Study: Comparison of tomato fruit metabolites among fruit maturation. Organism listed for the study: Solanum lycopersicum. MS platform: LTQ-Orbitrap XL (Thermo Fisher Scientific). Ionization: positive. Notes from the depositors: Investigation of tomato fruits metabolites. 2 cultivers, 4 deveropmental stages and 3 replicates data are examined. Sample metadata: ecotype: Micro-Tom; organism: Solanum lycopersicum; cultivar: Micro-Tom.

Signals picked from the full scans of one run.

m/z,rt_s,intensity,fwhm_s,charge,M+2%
371.206,944,3.1e4,16,-,-
754.341,946,3.7e4,9,-,-
273.076,948,8.1e4,17,-,-
399.140,948,6.5e4,12,-,-
605.270,948,3.5e4,7,-,-
394.095,950,1.6e5,11,1,-
423.212,950,3.9e4,11,-,-
248.113,953,1.3e5,26,-,-
268.202,955,3.2e5,14,1,-
280.995,955,5.8e4,14,-,-
130.526,955,5.6e4,17,-,-
495.233,955,4.4e4,10,-,-
468.207,955,4.2e4,14,-,-
225.035,955,4.0e4,14,-,-
433.170,955,3.8e4,12,-,-
327.510,955,3.7e4,24,-,-
163.060,957,3.2e5,14,-,-
424.218,957,1.2e5,12,1,-
385.092,957,6.4e4,12,-,-
414.045,957,6.0e4,16,-,-
642.277,957,5.6e4,10,-,-
378.043,957,4.1e4,31,-,-
199.190,957,3.7e4,8,-,-
378.045,957,3.2e4,12,-,-
245.138,958,1.1e5,14,-,-
261.171,958,9.0e4,12,-,-
540.244,958,7.2e4,12,-,-
238.071,958,5.6e4,14,-,-
104.071,958,5.5e4,14,-,-
325.113,958,4.3e4,10,-,-
192.066,958,3.7e4,14,-,-
200.044,958,3.6e4,8,-,-
219.102,958,3.4e4,10,-,-
523.217,958,3.2e4,10,-,-
198.097,960,2.8e5,14,-,-
180.087,960,2.7e5,26,1,-
204.087,960,1.9e5,28,-,-
492.186,960,7.3e4,10,1,-
161.044,960,7.1e4,14,-,-
596.291,960,5.5e4,19,-,-
146.081,960,5.0e4,16,-,-
694.234,960,3.4e4,7,-,-
252.087,960,3.3e4,22,-,-
351.715,962,6.2e4,10,-,-
312.123,962,4.9e4,10,-,-
158.003,965,1.8e5,420,-,-
380.191,965,1.2e5,11,1,-
413.217,965,1.1e5,12,1,-
348.274,965,6.8e4,11,-,-
201.112,965,6.8e4,14,-,-
434.202,965,5.4e4,17,1,-
408.259,965,3.4e4,126,-,-
319.139,965,3.3e4,16,-,-
470.223,967,7.2e4,19,1,-
430.243,967,5.6e4,16,-,-
251.164,967,4.9e4,14,-,-
233.154,967,4.0e4,11,-,-
235.177,969,5.4e4,18,-,-
199.184,971,4.5e4,16,-,-
146.081,972,5.6e4,16,-,-
506.223,972,5.6e4,21,-,-
364.197,972,4.1e4,16,-,-
327.517,972,3.8e4,9,-,-
186.076,974,3.6e4,16,-,-
540.190,974,3.6e4,9,-,-
163.060,976,3.2e5,14,-,-
198.097,976,2.5e5,16,1,7
468.244,976,7.6e4,12,-,-
161.044,976,7.6e4,14,-,-
385.092,976,6.9e4,12,-,-
219.050,976,6.4e4,10,-,-
191.183,976,5.6e4,16,-,-
231.106,976,5.6e4,14,-,-
414.045,976,4.8e4,12,-,-
381.103,976,4.7e4,12,-,-
289.164,976,4.4e4,17,-,-
199.187,976,4.2e4,14,-,-
240.159,976,3.2e4,16,-,-
253.143,976,3.0e4,99,-,-
414.233,977,1.4e5,12,1,-
393.202,977,4.4e4,12,-,-
200.044,977,3.8e4,27,-,-
325.113,977,3.8e4,27,-,-
233.024,977,3.3e4,14,-,-
458.275,981,4.3e4,40,-,-
352.175,983,1.1e5,14,1,-
334.165,983,5.0e4,14,-,-
566.244,984,6.1e4,11,1,-
510.218,984,3.4e4,10,-,-
533.259,986,1.4e5,12,1,-
371.206,986,5.9e4,12,-,-
702.297,986,5.5e4,9,1,-
309.988,986,3.4e4,22,-,-
166.086,988,1.4e5,18,-,-
237.087,988,1.2e5,18,-,-
254.102,988,1.1e5,18,1,-
689.335,988,7.5e4,12,-,-
238.071,988,5.9e4,16,-,-
104.071,988,5.9e4,16,-,-
430.171,988,4.7e4,8,-,-
151.039,988,4.6e4,16,-,-
642.239,988,3.6e4,20,-,-
327.501,988,3.3e4,21,-,-
312.998,988,3.1e4,35,-,-
248.113,990,1.2e5,15,1,-
446.181,990,8.5e4,10,-,-
204.087,993,1.9e5,18,-,-
481.110,993,6.8e4,11,2,-
597.181,993,6.3e4,12,1,-
399.065,993,5.8e4,11,-,-
743.236,993,5.7e4,11,-,-
435.129,993,4.0e4,10,-,-
743.252,993,3.9e4,10,-,-
743.142,993,3.4e4,10,-,-
743.156,993,3.3e4,8,-,-
976.177,993,3.2e4,10,1,-
489.096,993,3.2e4,8,-,-
465.103,995,1.3e5,11,1,-
765.185,995,6.2e4,13,1,-
597.145,995,5.8e4,11,-,-
391.078,995,5.6e4,11,2,-
449.108,995,5.1e4,11,-,-
875.245,995,4.8e4,6,-,-
797.122,995,4.1e4,13,-,-
762.177,995,3.6e4,8,-,-
947.225,995,3.5e4,10,-,-
1485.399,995,3.5e4,6,-,-
185.801,995,3.4e4,11,-,-
787.167,996,4.3e4,11,1,-
160.097,996,3.3e4,13,-,-
827.155,996,3.0e4,11,-,-
564.359,998,5.9e4,12,-,-
743.170,998,4.1e4,11,-,-
327.495,998,3.9e4,10,-,-
400.244,998,3.8e4,13,-,-
424.218,999,7.0e4,16,-,-
247.133,1001,2.8e5,13,1,-
472.254,1001,1.1e5,12,1,-
199.185,1001,3.7e4,13,-,-
140.125,1005,1.3e5,14,-,-
146.165,1005,9.0e4,14,-,-
149.140,1005,7.8e4,14,-,-
788.297,1005,5.2e4,14,1,-
449.178,1005,4.7e4,14,-,-
279.243,1005,3.8e4,13,-,-
540.244,1006,1.1e5,11,1,-
303.090,1006,9.1e4,13,-,-
151.112,1006,8.3e4,17,-,-
426.233,1006,3.4e4,16,-,-
1123.678,1008,4.0e4,51,-,-
125.023,1009,4.1e4,40,-,-
448.124,1009,3.9e4,11,-,-
348.186,1011,1.5e5,11,2,-
150.020,1011,4.1e4,54,-,-
161.044,1012,7.4e4,22,-,-
223.118,1012,4.5e4,89,-,-
348.274,1012,4.1e4,9,-,-
378.186,1012,4.0e4,9,-,-
566.775,1012,3.4e4,10,2,-
160.097,1012,3.0e4,22,-,-
204.087,1014,2.0e5,24,-,-
302.233,1014,1.3e5,19,-,-
311.001,1014,7.0e4,700,-,-
109.028,1014,6.1e4,26,-,-
325.113,1014,4.5e4,22,-,-
602.244,1014,4.1e4,9,-,-
482.260,1014,3.3e4,14,-,-
282.112,1015,1.5e5,12,1,-
192.066,1015,4.8e4,19,-,-
503.191,1017,2.3e5,11,1,-
128.071,1017,6.5e4,192,-,-
144.066,1017,5.2e4,44,-,-
341.138,1017,5.2e4,13,-,-
216.123,1017,4.3e4,20,-,-
218.081,1017,3.9e4,26,-,-
311.128,1017,3.2e4,11,-,-
235.184,1018,7.6e4,17,-,-
214.107,1018,6.9e4,26,-,-
235.175,1018,5.4e4,21,-,-
323.128,1018,4.4e4,13,-,-
426.197,1018,4.1e4,11,-,-
149.646,1018,3.8e4,15,-,-
200.044,1018,3.7e4,47,-,-
378.043,1018,3.7e4,16,-,-
378.026,1018,3.2e4,30,-,-
198.097,1020,2.2e5,24,1,-
611.161,1020,1.5e5,11,-,-
385.092,1020,6.6e4,22,-,-
287.055,1020,6.0e4,11,-,-
238.071,1020,5.9e4,24,-,-
552.301,1020,5.9e4,12,-,-
245.041,1022,3.1e4,22,-,-
121.520,1022,3.1e4,18,-,-
237.087,1023,1.3e5,26,-,-
611.287,1023,1.3e5,421,-,-
1160.403,1023,7.6e4,10,1,-
610.395,1025,9.2e4,9,1,-
542.288,1025,7.2e4,10,2,-
1066.543,1025,4.7e4,7,-,-
1146.754,1025,4.5e4,51,-,-
